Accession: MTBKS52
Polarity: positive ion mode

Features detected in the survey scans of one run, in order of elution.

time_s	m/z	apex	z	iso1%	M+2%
996	651.399	1.1e1	-	-	-
997	676.653	5.1e1	-	-	-
997	602.557	4.2e1	-	-	-
997	565.537	4.1e1	-	-	-
997	102.128	3.0e1	-	-	-
997	533.476	1.8e1	-	-	-
997	652.635	5.3e1	-	-	-
997	629.564	4.9e1	-	-	-
997	659.612	3.8e1	-	-	-
997	603.559	3.4e1	-	-	-
998	607.585	4.9e1	-	-	-
998	536.509	4.3e1	-	-	-
998	574.514	4.2e1	-	-	-
998	710.661	3.4e1	-	-	-
998	612.632	2.7e1	-	-	-
998	611.607	2.7e1	-	-	-
998	468.397	2.2e1	-	-	-
998	470.465	1.5e1	-	-	-
998	652.654	4.8e1	-	-	-
998	635.599	4.8e1	-	-	-
998	146.984	4.3e1	-	-	-
998	633.587	4.1e1	-	-	-
998	313.239	2.6e1	-	-	-
998	494.452	2.2e1	-	-	-
998	506.452	1.7e1	-	-	-
998	749.695	1.2e1	-	-	-
999	591.551	4.6e1	-	-	-
999	623.612	4.5e1	-	-	-
999	146.982	3.8e1	-	-	-
999	217.105	3.4e1	-	-	-
999	645.580	3.4e1	-	-	-
999	560.501	3.0e1	-	-	-
999	601.517	3.0e1	-	-	-
999	599.518	2.4e1	-	-	-
999	495.452	1.8e1	-	-	-
999	519.469	1.4e1	-	-	-
1000	610.615	5.0e1	-	-	-
1000	631.576	4.1e1	-	-	-
1000	672.609	3.7e1	-	-	-
1000	698.642	2.5e1	-	-	-
